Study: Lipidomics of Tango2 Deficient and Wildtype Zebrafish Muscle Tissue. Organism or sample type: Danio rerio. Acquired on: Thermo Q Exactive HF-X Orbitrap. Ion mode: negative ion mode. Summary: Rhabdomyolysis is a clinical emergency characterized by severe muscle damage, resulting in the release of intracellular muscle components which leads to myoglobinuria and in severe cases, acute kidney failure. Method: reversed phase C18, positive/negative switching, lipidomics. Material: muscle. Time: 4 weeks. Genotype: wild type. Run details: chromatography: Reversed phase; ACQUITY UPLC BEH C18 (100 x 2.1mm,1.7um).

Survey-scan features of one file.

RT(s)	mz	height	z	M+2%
863	793.5602	4.1e5	-	-
863	536.7947	3.5e5	-	-
863	767.5451	3.2e5	-	-
863	743.5430	3.1e5	-	-
863	305.0019	2.8e5	-	-
863	501.0358	2.2e5	-	-
863	331.0004	2.2e5	-	-
864	791.5460	1.2e6	-	-
864	929.9300	9.1e5	-	-
864	852.5753	4.7e5	-	-
864	851.5649	4.2e5	-	-
864	740.5239	3.7e5	-	-
864	1412.9714	3.4e5	-	-
864	558.0391	2.1e5	-	-
866	1502.0105	2.0e6	-	-
866	1426.9878	1.2e6	-	-
866	985.9911	9.2e5	1	-
866	321.8139	7.3e5	-	-
866	1527.0136	6.1e5	1	-
866	1465.0038	5.5e5	-	-
866	647.6729	5.3e5	1	-
866	1487.9981	4.8e5	1	-
866	768.5563	4.0e5	-	-
866	871.8867	3.5e5	-	-
866	494.1062	3.0e5	-	-
866	399.0071	2.4e5	-	-
867	718.5392	4.5e5	-	-
867	803.5670	4.0e5	-	-
867	1483.0095	3.6e5	-	-
867	299.9189	3.5e5	-	-
867	748.5282	3.4e5	-	-
867	765.5266	3.4e5	-	-
868	899.9204	1.6e6	1	-
868	983.9780	5.4e5	-	-
868	1399.9646	4.7e5	1	-
870	1503.0165	1.3e6	-	-
870	1458.0045	7.7e5	-	-
870	766.5418	6.9e5	-	-
870	742.5401	6.0e5	-	-
870	984.9806	5.5e5	-	-
870	895.1355	3.1e5	-	-
870	831.5977	3.0e5	-	-
871	1425.9821	1.6e6	-	-
871	1001.9887	1.1e6	1	-
871	943.9464	4.0e5	-	-
871	1506.0273	2.6e5	-	-
871	361.0087	2.3e5	-	-
872	891.8153	2.8e6	1	-
872	863.5473	1.2e6	-	-
872	749.4950	2.6e5	-	-
874	738.5048	8.9e5	2	-
874	1000.0058	6.8e5	1	-
874	261.8924	6.7e5	-	-
874	861.0546	3.4e5	-	-
874	712.4887	2.9e5	-	-
874	519.0263	2.5e5	-	-
874	511.0383	2.5e5	-	-
874	497.0237	2.2e5	-	-
875	231.9319	3.1e6	-	-
875	257.8196	2.7e6	-	-
875	219.8456	2.6e6	-	-
875	255.8226	2.5e6	-	-
875	725.4953	1.7e6	2	-
875	259.8163	1.0e6	-	-
875	997.9937	6.0e5	1	-
875	205.8394	5.9e5	-	-
875	1236.9563	5.7e5	-	-
875	266.9865	3.1e5	-	-
875	420.9904	2.6e5	-	-
875	365.0030	2.1e5	-	-
878	828.5778	4.7e5	-	-
878	227.7953	2.7e5	-	-
878	203.7988	2.6e5	-	-
879	599.0505	2.5e5	-	-
880	703.7352	2.0e6	1	-
880	957.9628	1.7e6	1	26
880	800.5472	4.1e5	-	-
882	863.5024	9.7e5	1	-
882	1504.0235	9.0e5	-	-
882	249.9779	3.6e5	-	-
882	864.5626	2.8e5	-	-
882	806.5860	2.7e5	-	-
882	492.1093	2.5e5	-	-
882	353.2004	2.4e5	-	-
883	862.6133	1.5e6	1	-
883	822.0839	3.0e5	-	-
883	878.0782	2.7e5	-	-
884	971.9756	6.3e5	1	-
884	395.0111	2.7e5	-	-
884	413.0035	2.1e5	-	-
886	717.7512	2.1e6	1	19
886	218.8851	7.0e5	-	-
886	1505.0296	5.9e5	1	-
886	725.6427	3.1e5	-	-
886	532.8001	2.6e5	-	-
886	612.0388	2.5e5	-	-
886	246.9995	2.4e5	-	-
887	1454.0084	3.0e6	1	-
887	1480.0222	1.7e6	1	-
887	1028.0411	6.6e5	1	-
887	434.0257	3.4e5	-	-
887	264.9903	3.1e5	-	-
887	631.0470	2.7e5	-	-
888	878.5943	4.9e5	-	-
888	1439.9956	4.8e5	1	-
888	1566.9701	4.2e5	-	-
888	440.9965	3.7e5	-	-
888	1467.0129	3.7e5	-	-
888	876.5764	3.6e5	-	-
890	941.9662	9.3e5	1	-
890	1026.0249	6.4e5	1	-
890	1044.0362	4.5e5	1	-
890	837.0923	3.4e5	-	-
890	906.1906	3.2e5	-	-
890	399.0070	2.5e5	-	-
890	793.0665	2.5e5	-	-
891	209.8336	2.2e5	-	-
892	220.8449	2.9e5	-	-
892	817.8425	2.5e5	-	-
894	689.7188	6.6e5	-	-
894	299.9188	4.2e5	-	-
894	471.0246	3.9e5	-	-
894	385.0089	3.1e5	-	-
894	415.0174	2.9e5	-	-
894	539.0317	2.9e5	-	-
894	511.0379	2.7e5	-	-
894	401.0030	2.7e5	-	-
894	218.8976	2.3e5	-	-
895	919.8491	1.1e6	1	-
895	301.6904	6.3e5	-	-
895	1040.0400	6.1e5	-	-
895	1042.0566	4.7e5	1	-
895	823.0737	4.1e5	-	-
895	862.5196	3.4e5	-	-
895	283.9453	3.1e5	-	-
895	201.8346	2.8e5	-	-
895	843.8556	2.8e5	-	-
895	1007.2616	2.7e5	-	-
895	258.8187	2.1e5	-	-
896	218.8822	5.5e5	-	-
896	851.1059	3.9e5	-	-
896	519.0255	2.1e5	-	-
898	224.8267	3.7e5	-	-
898	732.7698	2.7e5	-	-
898	541.0280	2.6e5	-	-
898	727.0050	2.4e5	-	-
898	460.1544	2.2e5	-	-
898	204.9890	2.2e5	-	-
899	417.0321	2.4e5	-	-
900	1000.0081	1.3e6	1	-
900	863.5103	1.2e6	1	-
900	387.0244	4.8e5	-	-
900	1075.0780	4.4e5	-	-
900	669.0515	4.1e5	-	-
900	521.0213	3.9e5	-	-
900	245.0794	2.8e5	-	-
900	246.9997	2.2e5	-	-
902	906.1906	3.5e5	-	-
902	248.9956	2.8e5	-	-
902	242.9866	2.5e5	-	-
902	612.0386	2.5e5	-	-
903	1482.0342	5.5e5	-	-
903	494.1063	3.3e5	-	-
903	730.6206	2.6e5	-	-
903	701.5137	2.6e5	-	-
903	323.0124	2.4e5	-	-
904	745.7831	1.7e6	1	-
904	1427.9957	1.2e6	1	59
904	863.6037	5.4e5	-	-
904	1401.9833	3.7e5	-	-
904	919.1674	3.0e5	-	-
904	1458.0129	3.0e5	-	-
904	435.0074	2.3e5	-	-
906	1028.8705	3.1e5	-	-
906	263.7723	3.1e5	-	-
906	323.8111	2.7e5	-	-
906	889.0695	2.7e5	-	-
906	610.0365	2.5e5	-	-
907	942.9676	5.0e5	-	-
907	560.0418	4.1e5	-	-
907	789.5500	3.6e5	-	-
908	1068.0717	4.3e5	1	-
908	1496.9687	2.9e5	-	-
908	264.9905	2.8e5	-	-
910	759.7988	1.6e6	1	26
910	984.0156	6.6e5	-	-
910	1457.0240	5.4e5	-	-
910	735.5845	3.9e5	-	-
910	344.9963	2.5e5	-	-
910	1029.0422	2.4e5	-	-
910	473.2831	2.2e5	-	-
910	201.8347	2.2e5	-	-
911	985.0187	7.2e5	-	-
911	738.5073	2.5e5	-	-
912	1086.0778	5.9e5	1	-
912	541.0281	2.4e5	-	-
914	283.9454	4.4e5	-	-
914	365.0028	2.5e5	-	-
915	201.8020	2.0e6	-	-
915	221.8426	2.0e6	-	-
915	207.8365	7.3e5	-	-
915	218.8881	7.2e5	-	-
915	813.0723	4.5e5	-	-
915	223.8390	3.8e5	-	-
915	216.9889	3.7e5	-	-
915	273.8272	2.9e5	-	-
915	1084.1011	2.5e5	-	-
915	1082.0860	2.4e5	-	-
915	203.7988	2.2e5	-	-
916	299.8661	7.7e5	-	-
916	319.8169	6.5e5	-	-
916	862.5373	4.6e5	-	-
916	725.4966	3.7e5	-	-
916	235.9260	2.8e5	-	-
916	324.9903	2.6e5	-	-
916	358.9944	2.5e5	-	-
916	549.8467	2.4e5	-	-
916	203.8316	2.3e5	-	-
916	209.8336	2.3e5	-	-
918	431.0118	4.6e5	-	-
918	895.1356	3.7e5	-	-
918	732.7696	3.6e5	-	-
918	491.0490	3.4e5	-	-
918	859.8900	3.0e5	-	-
919	921.1715	3.9e5	-	-
919	461.0028	3.6e5	-	-
919	460.1549	3.4e5	-	-
920	862.5796	6.8e5	-	-
920	261.7752	3.6e5	-	-
920	793.0674	3.0e5	-	-
920	469.0290	2.4e5	-	-
922	1042.0576	7.1e5	1	-
922	1405.0036	5.6e5	-	-
922	225.7982	5.4e5	-	-
922	864.5393	5.0e5	-	-
922	1483.0452	3.0e5	-	-
922	823.0746	2.7e5	-	-
923	535.7941	1.4e6	-	-
923	1501.0019	4.5e5	-	-
923	862.5309	4.1e5	-	-
923	434.0258	3.2e5	-	-
923	747.7896	2.7e5	-	-
923	352.8539	2.4e5	-	-
923	297.2434	2.3e5	-	-
924	731.7670	5.6e5	-	-
924	1056.0725	4.4e5	-	-
924	473.2826	2.8e5	-	-
924	301.8630	2.6e5	-	-
926	861.0558	3.2e5	-	-
926	423.0069	2.2e5	-	-
927	1012.0447	2.8e6	1	30
927	1431.0150	4.9e5	-	-
927	1112.1313	3.7e5	-	-
927	367.0344	3.5e5	-	-
927	789.5491	3.5e5	-	-
928	787.8310	1.9e6	1	-
928	301.6891	5.4e5	-	-
928	1506.0389	2.8e5	-	-
930	1445.9488	3.3e5	-	-
930	554.8408	2.5e5	-	-
931	863.6216	5.6e5	-	-
931	1128.1312	4.1e5	-	-
931	725.6432	3.4e5	-	-
931	761.8061	2.6e5	-	-
931	839.0925	2.5e5	-	-
932	1027.0655	4.5e5	1	-
932	802.5653	3.4e5	-	-
932	778.5614	2.8e5	-	-
932	203.7988	2.5e5	-	-
932	519.0256	2.1e5	-	-
934	801.8445	1.6e6	1	15
934	837.0921	3.6e5	-	-
934	895.1364	3.2e5	-	-
935	536.7944	4.5e5	-	-
935	435.0072	2.5e5	-	-
935	878.4974	2.2e5	-	-
935	851.5633	2.2e5	-	-
936	218.8854	4.9e5	-	-
936	612.0393	2.7e5	-	-
936	1406.0033	2.7e5	-	-
936	245.0794	2.5e5	-	-
936	401.0041	2.4e5	-	-
938	379.0001	2.2e5	-	-
939	264.9905	2.5e5	-	-
940	297.8690	7.4e5	-	-
940	361.0087	3.2e5	-	-
940	385.0091	2.9e5	-	-
942	862.6116	1.5e6	-	-
942	1084.1041	7.4e5	1	39
942	1403.9992	6.1e5	-	-
942	533.7993	3.4e5	-	-
942	324.9905	2.6e5	-	-
942	358.9942	2.6e5	-	-
942	390.8705	2.4e5	-	-
942	206.9723	2.4e5	-	-
943	420.9903	3.1e5	-	-
944	862.6246	1.3e6	-	-
944	531.7990	6.4e5	-	-
944	537.7937	3.9e5	-	-
944	906.1901	2.9e5	-	-
946	569.0240	2.2e5	-	-
947	773.8146	5.0e5	-	-
947	227.7953	3.3e5	-	-
947	1154.1813	3.3e5	-	-
947	320.9964	2.9e5	-	-
947	266.9865	2.9e5	-	-
947	519.0252	2.7e5	-	-
947	248.9730	2.5e5	-	-
947	1098.1191	2.5e5	-	-
947	789.8361	2.3e5	-	-
948	1054.0900	1.8e6	1	40
948	323.8111	3.1e5	-	-
948	405.0154	3.0e5	-	-
948	1446.9524	2.8e5	-	-
948	1502.0085	2.6e5	-	-
948	373.0098	2.6e5	-	-
950	218.8949	5.6e5	-	-
951	774.8174	4.2e5	-	-
951	1153.1695	3.2e5	-	-
951	745.7829	2.4e5	-	-
951	395.0110	2.3e5	-	-
952	861.6022	3.3e5	-	-
952	242.9864	2.2e5	-	-
952	401.0217	2.1e5	-	-
954	1170.1791	3.5e5	-	-
955	829.8787	1.8e6	1	-
955	1026.0619	4.2e5	1	-
955	1068.1086	4.0e5	-	-
955	878.0790	2.6e5	-	-
955	839.0903	2.5e5	-	-
956	1666.9637	3.1e5	-	-
958	207.1387	4.4e5	-	-
958	1481.0337	3.5e5	-	-
958	906.1896	2.4e5	-	-
958	218.9008	2.4e5	-	-
959	862.5412	4.0e5	-	-
959	1028.8709	3.6e5	-	-
960	843.8947	1.8e6	1	16
960	425.0220	2.7e5	-	-
960	232.9315	2.3e5	-	-
960	254.9864	2.1e5	-	-
962	436.0270	4.0e5	-	-
962	895.1358	3.2e5	-	-
962	248.9957	2.8e5	-	-
963	864.5433	5.1e5	-	-
963	365.0028	2.5e5	-	-
963	610.0375	2.2e5	-	-
964	1126.1505	4.9e5	1	-
966	218.8906	6.3e5	-	-
966	283.0003	2.7e5	-	-
966	540.7894	2.6e5	-	-
966	401.0213	2.6e5	-	-
966	1497.9824	2.4e5	-	-
966	266.9864	2.3e5	-	-
966	352.8535	2.3e5	-	-
967	862.6256	1.2e6	-	-
967	433.0103	2.6e5	-	-
967	248.9732	2.2e5	-	-
967	361.0090	2.2e5	-	-
968	487.0202	2.1e5	-	-
970	863.5236	1.5e6	-	-
970	539.0315	2.9e5	-	-
970	465.7868	2.4e5	-	-
971	815.8622	5.7e5	-	-
973	1096.1369	1.1e6	1	33
973	412.8524	2.6e5	-	-
973	609.5588	2.2e5	-	-
973	301.6722	2.2e5	-	-
974	791.5466	3.8e5	-	-
974	532.7997	2.7e5	-	-
975	1555.2337	4.8e5	1	-
975	1196.2252	3.0e5	-	-
975	332.9967	2.7e5	-	-
976	831.8858	3.3e5	-	-
976	816.8666	3.2e5	-	-
976	455.0128	2.7e5	-	-
976	680.0287	2.6e5	-	-
976	353.0034	2.4e5	-	-
978	1448.9696	3.1e5	-	-
981	862.5924	1.2e6	1	-
981	861.5984	3.0e5	-	-
982	871.9251	1.0e6	1	-
982	415.0172	3.4e5	-	-
983	473.2830	2.6e5	-	-
983	320.9966	2.5e5	-	-
983	919.1670	2.3e5	-	-
985	301.6745	4.0e5	-	-
985	541.0281	3.8e5	-	-
985	228.9894	2.4e5	-	-
985	342.9994	2.2e5	-	-
986	1017.8419	2.3e5	-	-
987	885.9413	1.3e6	1	-
987	729.6181	9.4e5	-	-
987	628.0430	5.2e5	-	-
987	599.0503	2.4e5	-	-
988	1168.1973	4.5e5	1	-
988	862.5279	3.5e5	-	-
988	235.9260	2.4e5	-	-
990	358.9938	2.4e5	-	-
991	863.5317	1.4e6	-	-
